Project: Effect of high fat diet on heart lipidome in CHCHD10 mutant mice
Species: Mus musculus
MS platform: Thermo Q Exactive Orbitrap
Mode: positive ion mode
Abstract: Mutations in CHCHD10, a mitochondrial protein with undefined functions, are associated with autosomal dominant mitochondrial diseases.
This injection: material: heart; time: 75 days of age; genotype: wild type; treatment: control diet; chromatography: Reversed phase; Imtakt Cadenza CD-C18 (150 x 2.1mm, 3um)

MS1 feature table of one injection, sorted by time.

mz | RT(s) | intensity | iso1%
287.889 | 5 | 4.6e5 | -
318.793 | 5 | 3.1e5 | -
328.916 | 5 | 2.6e5 | -
420.898 | 5 | 2.6e5 | -
836.544 | 9 | 3.6e5 | 54
630.070 | 107 | 2.9e5 | -
608.088 | 109 | 4.6e5 | 34
786.163 | 110 | 8.3e5 | 46
588.109 | 110 | 4.4e5 | 16
428.027 | 110 | 3.9e5 | -
696.116 | 111 | 3.8e6 | -
399.144 | 111 | 2.7e6 | -
489.114 | 111 | 2.3e6 | 16
343.233 | 111 | 1.4e6 | 15
308.090 | 111 | 1.3e6 | -
338.030 | 111 | 1.2e6 | 6
301.152 | 111 | 1.2e6 | -
719.081 | 111 | 9.4e5 | -
487.116 | 111 | 8.7e5 | 15
276.191 | 111 | 8.0e5 | -
385.128 | 111 | 5.2e5 | -
364.064 | 111 | 5.1e5 | -
718.098 | 111 | 5.0e5 | -
735.050 | 111 | 4.3e5 | -
562.094 | 111 | 3.2e5 | -
584.204 | 111 | 3.1e5 | -
538.128 | 111 | 2.5e5 | -
258.110 | 112 | 2.6e6 | -
282.119 | 112 | 9.3e5 | -
369.249 | 112 | 7.0e5 | 22
369.213 | 112 | 5.8e5 | -
261.144 | 112 | 3.8e5 | -
290.207 | 112 | 2.2e5 | -
262.128 | 113 | 2.0e6 | -
393.017 | 113 | 4.6e5 | -
339.107 | 113 | 4.1e5 | -
409.271 | 113 | 3.7e5 | -
300.084 | 113 | 3.1e5 | -
392.033 | 113 | 2.6e5 | -
296.065 | 115 | 3.9e6 | 9
371.036 | 115 | 2.2e6 | 15
265.111 | 115 | 1.6e6 | 11
370.051 | 115 | 1.3e6 | 12
284.136 | 115 | 9.4e5 | -
280.091 | 115 | 6.1e5 | -
408.007 | 115 | 6.0e5 | -
386.025 | 116 | 1.7e6 | 8
408.991 | 116 | 1.2e6 | -
323.217 | 116 | 8.1e5 | -
424.965 | 116 | 7.9e5 | -
265.211 | 116 | 6.9e5 | -
423.981 | 116 | 5.3e5 | -
274.872 | 116 | 4.8e5 | -
307.222 | 116 | 3.4e5 | -
387.009 | 117 | 3.6e6 | 12
332.254 | 117 | 3.0e6 | 12
267.110 | 117 | 2.7e6 | 11
285.127 | 117 | 1.8e6 | -
448.098 | 117 | 1.2e6 | -
401.113 | 117 | 1.1e6 | 16
416.197 | 117 | 9.4e5 | -
390.259 | 117 | 8.9e5 | 18
354.984 | 117 | 8.7e5 | -
285.894 | 117 | 8.0e5 | -
432.171 | 117 | 6.8e5 | -
339.010 | 117 | 6.5e5 | -
365.227 | 117 | 6.4e5 | -
422.862 | 117 | 5.9e5 | -
269.920 | 117 | 5.9e5 | -
406.888 | 117 | 5.8e5 | -
369.984 | 117 | 5.6e5 | -
354.010 | 117 | 5.0e5 | -
353.882 | 117 | 4.8e5 | -
416.917 | 117 | 4.7e5 | -
385.958 | 117 | 4.6e5 | -
301.101 | 117 | 4.6e5 | -
408.924 | 117 | 4.6e5 | -
316.982 | 117 | 4.5e5 | -
464.072 | 117 | 4.3e5 | -
439.069 | 117 | 4.2e5 | -
251.136 | 117 | 4.2e5 | -
370.968 | 117 | 4.2e5 | -
259.892 | 117 | 4.0e5 | -
424.859 | 117 | 4.0e5 | -
275.866 | 117 | 3.8e5 | -
571.962 | 117 | 3.7e5 | -
337.908 | 117 | 3.5e5 | -
354.994 | 117 | 3.3e5 | -
397.059 | 117 | 3.2e5 | -
392.949 | 117 | 3.0e5 | -
318.001 | 117 | 2.8e5 | -
569.859 | 117 | 2.8e5 | -
438.836 | 117 | 2.7e5 | -
296.019 | 117 | 2.7e5 | -
533.022 | 117 | 2.6e5 | -
321.934 | 117 | 2.3e5 | -
303.137 | 117 | 2.2e5 | -
261.126 | 117 | 2.2e5 | -
332.028 | 117 | 2.1e5 | -
511.900 | 118 | 2.8e6 | -
332.955 | 118 | 2.3e6 | -
262.164 | 118 | 1.9e6 | -
495.926 | 118 | 1.9e6 | -
317.029 | 118 | 1.6e6 | -
457.970 | 118 | 1.2e6 | -
350.927 | 118 | 1.2e6 | -
636.914 | 118 | 1.1e6 | -
527.874 | 118 | 1.1e6 | -
333.002 | 118 | 1.1e6 | -
442.043 | 118 | 1.1e6 | -
489.918 | 118 | 1.0e6 | -
674.870 | 118 | 9.7e5 | -
310.974 | 118 | 9.7e5 | -
513.897 | 118 | 8.9e5 | -
420.014 | 118 | 8.4e5 | -
658.896 | 118 | 8.0e5 | -
534.006 | 118 | 7.7e5 | -
512.024 | 118 | 7.5e5 | -
479.999 | 118 | 7.1e5 | -
620.941 | 118 | 6.5e5 | -
652.888 | 118 | 6.3e5 | -
464.025 | 118 | 6.1e5 | -
479.952 | 118 | 6.1e5 | -
497.923 | 118 | 6.1e5 | -
549.980 | 118 | 6.0e5 | -
370.958 | 118 | 6.0e5 | -
642.922 | 118 | 5.9e5 | -
432.268 | 118 | 5.8e5 | -
301.055 | 118 | 5.6e5 | -
761.927 | 118 | 5.6e5 | -
676.868 | 118 | 5.5e5 | -
529.871 | 118 | 4.9e5 | -
295.000 | 118 | 4.6e5 | -
491.915 | 118 | 4.3e5 | -
638.911 | 118 | 4.0e5 | -
605.013 | 118 | 4.0e5 | -
475.941 | 118 | 3.9e5 | -
279.191 | 118 | 3.9e5 | -
496.050 | 118 | 3.9e5 | -
562.999 | 118 | 3.8e5 | -
642.969 | 118 | 3.7e5 | -
821.865 | 118 | 3.6e5 | -
484.862 | 118 | 3.5e5 | -
321.892 | 118 | 3.4e5 | -
946.880 | 118 | 3.4e5 | -
654.885 | 118 | 3.4e5 | -
346.046 | 118 | 3.4e5 | -
432.891 | 118 | 3.2e5 | -
589.039 | 118 | 3.2e5 | -
334.952 | 118 | 3.1e5 | -
306.188 | 118 | 3.1e5 | -
457.043 | 118 | 2.9e5 | -
783.910 | 118 | 2.8e5 | -
587.936 | 118 | 2.6e5 | -
962.853 | 118 | 2.6e5 | -
321.201 | 118 | 2.5e5 | -
438.065 | 118 | 2.4e5 | -
338.039 | 118 | 2.4e5 | -
279.073 | 118 | 2.2e5 | -
659.020 | 118 | 2.2e5 | -
291.069 | 119 | 3.7e6 | 13
435.988 | 119 | 3.2e6 | 9
414.006 | 119 | 3.0e6 | 10
451.962 | 119 | 2.8e6 | -
398.032 | 119 | 2.7e6 | -
251.036 | 119 | 2.5e6 | -
523.047 | 119 | 2.3e6 | 11
473.944 | 119 | 1.8e6 | -
501.065 | 119 | 1.5e6 | -
458.017 | 119 | 1.2e6 | -
576.977 | 119 | 1.1e6 | -
811.031 | 119 | 1.0e6 | -
561.002 | 119 | 1.0e6 | -
773.075 | 119 | 8.9e5 | -
598.958 | 119 | 8.8e5 | -
326.948 | 119 | 8.7e5 | -
376.050 | 119 | 8.7e5 | -
545.075 | 119 | 8.7e5 | -
344.999 | 119 | 8.5e5 | -
453.959 | 119 | 8.4e5 | -
288.992 | 119 | 8.3e5 | -
626.080 | 119 | 8.1e5 | -
701.991 | 119 | 8.0e5 | -
474.068 | 119 | 8.0e5 | -
422.138 | 119 | 7.3e5 | -
848.987 | 119 | 7.1e5 | -
457.301 | 119 | 7.1e5 | -
723.972 | 119 | 7.0e5 | -
686.017 | 119 | 7.0e5 | -
329.025 | 119 | 6.9e5 | -
282.048 | 119 | 6.8e5 | -
454.039 | 119 | 6.4e5 | -
789.050 | 119 | 5.9e5 | -
420.061 | 119 | 5.7e5 | -
525.284 | 119 | 5.6e5 | -
827.006 | 119 | 5.5e5 | -
322.054 | 119 | 5.2e5 | -
578.973 | 119 | 5.0e5 | -
273.018 | 119 | 4.9e5 | -
404.087 | 119 | 4.7e5 | -
